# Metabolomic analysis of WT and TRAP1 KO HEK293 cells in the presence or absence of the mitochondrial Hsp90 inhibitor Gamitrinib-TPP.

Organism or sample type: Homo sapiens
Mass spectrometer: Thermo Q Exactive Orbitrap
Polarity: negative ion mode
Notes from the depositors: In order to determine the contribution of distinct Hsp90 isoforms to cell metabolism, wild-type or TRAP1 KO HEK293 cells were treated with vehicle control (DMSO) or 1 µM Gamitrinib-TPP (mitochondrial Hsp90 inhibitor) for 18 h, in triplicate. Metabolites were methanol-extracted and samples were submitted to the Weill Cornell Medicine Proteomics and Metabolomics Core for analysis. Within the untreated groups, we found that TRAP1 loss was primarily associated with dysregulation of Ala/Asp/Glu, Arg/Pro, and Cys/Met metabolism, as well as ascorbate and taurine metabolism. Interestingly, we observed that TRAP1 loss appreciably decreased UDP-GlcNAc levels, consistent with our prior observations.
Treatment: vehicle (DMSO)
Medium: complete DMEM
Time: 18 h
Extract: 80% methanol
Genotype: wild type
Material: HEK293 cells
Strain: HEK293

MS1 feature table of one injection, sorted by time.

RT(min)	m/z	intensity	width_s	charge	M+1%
7.83	101.981	2.7e4	43	-	-
7.86	283.029	2.1e5	37	1	16
7.86	299.007	1.4e5	42	-	-
7.86	365.032	9.0e4	17	1	25
7.86	262.955	8.1e4	41	-	-
7.86	174.955	7.8e4	79	-	-
7.86	381.010	6.9e4	22	-	-
7.86	463.012	4.2e4	19	-	-
7.86	176.981	3.1e4	62	-	-
7.90	194.906	1.1e5	45	-	-
7.90	301.060	2.8e4	15	-	-
7.92	285.086	2.6e5	15	-	-
7.92	141.030	1.4e5	19	-	-
7.92	367.089	7.8e4	17	-	-
7.92	170.997	4.8e4	77	-	-
7.92	141.025	3.1e4	14	-	-
7.92	449.092	3.1e4	12	-	-
7.92	150.023	3.0e4	12	-	-
7.92	389.071	2.8e4	9	-	-
7.94	307.068	5.0e4	15	-	-
7.94	299.071	4.8e4	13	-	-
7.94	164.036	4.6e4	18	-	-
7.96	261.041	2.9e4	14	-	-
7.99	148.039	4.6e4	9	-	-
7.99	290.056	4.5e4	15	-	-
7.99	216.031	4.4e4	11	-	-
7.99	242.065	3.9e4	27	-	-
7.99	286.089	3.9e4	12	-	-
7.99	215.033	3.7e4	12	-	-
7.99	246.021	3.5e4	17	-	-
8.01	206.002	1.6e5	19	-	-
8.01	89.002	1.3e5	10	-	-
8.01	244.032	9.2e4	14	-	-
8.01	208.000	7.0e4	15	-	-
8.01	210.932	5.8e4	26	-	-
8.01	149.043	5.5e4	11	-	-
8.01	232.026	4.7e4	17	-	-
8.01	219.078	4.6e4	14	-	-
8.01	374.116	4.2e4	10	-	-
8.01	232.043	3.9e4	9	-	-
8.01	306.058	2.8e4	14	-	-
8.03	319.077	2.3e5	13	1	11
8.03	374.143	5.4e4	18	-	-
8.03	192.034	5.1e4	11	-	-
8.03	270.040	3.4e4	15	-	-
8.03	336.011	3.1e4	13	-	-
8.03	119.031	3.0e4	256	-	-
8.05	89.046	2.3e5	8	-	-
8.05	233.022	1.9e5	20	-	-
8.05	208.935	1.4e5	44	-	-
8.05	105.019	1.4e5	147	-	-
8.05	312.050	1.2e5	17	-	-
8.05	135.045	1.1e5	34	-	-
8.05	124.004	9.4e4	15	-	-
8.05	188.036	9.0e4	18	-	-
8.05	322.009	7.5e4	15	-	-
8.05	172.098	7.1e4	15	-	-
8.05	315.097	5.9e4	10	-	-
8.05	394.053	5.7e4	15	-	-
8.05	211.009	5.2e4	19	-	-
8.05	454.062	4.0e4	15	-	-
8.07	231.050	8.6e4	18	-	-
8.07	89.017	6.6e4	18	-	-
8.07	233.034	4.2e4	19	-	-
8.07	476.056	3.4e4	15	-	-
8.07	352.043	2.9e4	11	-	-
8.07	148.052	2.8e4	14	-	-
8.07	96.988	2.8e4	26	-	-
8.07	173.007	2.8e4	15	-	-
8.09	260.058	2.4e5	13	-	-
8.09	217.012	1.4e5	12	-	-
8.09	283.041	1.3e5	17	-	-
8.09	125.001	9.3e4	8	-	-
8.09	269.979	9.1e4	15	-	-
8.09	372.059	5.9e4	14	-	-
8.09	373.060	4.6e4	8	-	-
8.09	276.992	3.3e4	8	-	-
8.09	215.129	3.0e4	106	-	-
8.11	270.976	3.3e5	15	-	-
8.11	287.990	2.1e5	14	-	-
8.11	141.031	1.5e5	5	-	-
8.11	133.031	1.0e5	19	-	-
8.11	192.998	1.0e5	15	-	-
8.11	313.052	7.9e4	14	-	-
8.11	171.015	7.4e4	23	-	-
8.11	290.983	5.3e4	9	-	-
8.11	241.031	5.3e4	18	-	-
8.11	262.990	5.0e4	13	-	-
8.11	130.059	4.2e4	39	-	-
8.11	271.975	3.6e4	11	-	-
8.11	126.998	3.4e4	9	-	-
8.11	342.061	3.2e4	10	-	-
8.11	395.055	2.9e4	6	-	-
8.13	179.056	3.2e5	11	1	9
8.13	247.014	1.9e5	19	-	-
8.13	157.012	1.4e5	19	-	-
8.13	289.986	9.5e4	13	1	32
8.13	211.020	9.1e4	23	-	-
8.13	185.013	8.6e4	17	-	-
8.13	114.024	7.3e4	9	-	-
8.13	291.057	6.4e4	10	-	-
8.13	365.044	4.5e4	15	-	-
8.13	232.037	4.1e4	18	-	-
8.13	307.035	3.6e4	4	-	-
8.13	340.924	3.3e4	5	-	-
8.13	192.002	2.9e4	9	-	-
8.15	146.983	1.6e5	15	-	-
8.15	277.024	9.1e4	15	-	-
8.18	129.017	2.2e5	20	-	-
8.18	261.047	1.4e5	15	-	-
8.18	359.027	5.3e4	17	-	-
8.18	352.105	3.5e4	12	-	-
8.20	115.021	2.7e5	19	-	-
8.20	89.029	2.4e5	17	-	-
8.20	231.036	2.4e5	20	-	-
8.20	221.012	2.4e5	14	-	-
8.20	253.031	1.8e5	23	-	-
8.20	89.031	1.4e5	12	-	-
8.20	71.014	7.5e4	17	-	-
8.20	114.024	6.3e4	9	-	-
8.20	148.980	5.5e4	17	-	-
8.20	336.899	4.2e4	25	-	-
8.20	234.976	3.4e4	59	-	-
8.20	93.021	3.2e4	26	-	-
8.20	258.921	2.8e4	12	-	-
8.22	89.047	3.1e5	17	-	-
8.22	89.018	1.1e5	10	-	-
8.22	151.026	8.1e4	10	-	-
8.22	343.050	7.8e4	18	-	-
8.22	89.035	7.2e4	15	-	-
8.22	141.023	6.6e4	16	-	-
8.22	89.013	6.6e4	15	-	-
8.22	395.042	6.0e4	14	-	-
8.22	89.037	5.9e4	6	-	-
8.22	329.017	5.3e4	24	-	-
8.22	425.053	3.9e4	8	-	-
8.22	93.009	3.1e4	27	-	-
8.22	132.035	3.1e4	8	-	-
8.22	417.037	3.1e4	12	-	-
8.24	174.002	2.8e5	13	-	-
8.24	313.040	9.8e4	27	1	24
8.24	335.034	7.3e4	23	-	-
8.24	89.032	6.9e4	19	-	-
8.24	411.019	3.7e4	12	-	-
8.24	293.023	3.4e4	7	-	-
8.26	103.040	3.5e5	56	-	-
8.28	286.974	5.8e4	23	-	-
8.31	146.046	1.5e5	18	-	-
8.31	124.004	1.0e5	7	-	-
8.31	344.958	4.0e4	21	-	-
8.31	529.038	3.6e4	14	-	-
8.31	368.977	3.2e4	17	-	-
8.31	148.970	2.9e4	14	-	-
8.33	235.954	1.3e5	30	-	-
8.33	469.030	4.2e4	26	-	-
8.33	225.995	4.1e4	20	-	-
8.33	285.026	3.7e4	21	-	-
8.33	219.978	2.9e4	16	-	-
8.33	545.014	2.8e4	13	-	-
8.33	162.940	2.8e4	13	-	-
8.33	203.030	2.8e4	11	-	-
8.33	338.999	2.7e4	16	-	-
8.35	146.082	7.6e4	14	-	-
8.35	101.981	7.6e4	18	-	-
8.35	278.987	3.7e4	23	-	-
8.35	176.981	3.4e4	28	-	-
8.35	403.001	3.3e4	18	-	-
8.35	233.979	3.2e4	14	-	-
8.37	305.023	2.2e5	30	1	10
8.37	299.007	1.5e5	23	-	-
8.37	365.032	1.2e5	20	1	19
8.37	387.027	1.1e5	30	-	-
8.37	119.947	9.6e4	23	-	-
8.37	447.035	8.8e4	20	1	24
8.37	345.016	8.7e4	21	-	-
8.37	463.012	6.1e4	18	-	-
8.37	410.988	4.7e4	23	-	-
8.37	220.945	4.1e4	18	-	-
8.37	427.019	3.3e4	21	-	-
8.39	263.013	1.2e5	26	-	-
8.39	236.004	6.1e4	12	-	-
8.39	137.991	3.5e4	22	-	-
8.39	235.040	2.8e4	13	-	-
8.39	204.000	2.8e4	13	-	-
8.39	360.990	2.8e4	20	-	-
8.42	223.020	4.3e5	30	-	-
8.42	283.029	2.3e5	21	1	16
8.42	381.010	8.5e4	21	-	-
8.42	328.985	8.1e4	25	-	-
8.42	302.948	2.8e4	25	-	-
8.44	201.049	2.1e5	9	-	-
8.44	209.005	3.8e4	19	-	-
8.44	336.964	3.4e4	23	-	-
8.44	438.067	3.1e4	8	-	-
8.44	270.935	3.0e4	18	-	-
8.46	174.030	6.4e4	12	-	-
8.46	152.002	5.9e4	18	-	-
8.46	116.067	5.4e4	6	-	-
8.46	255.133	5.3e4	9	-	-
8.46	320.997	3.9e4	58	-	-
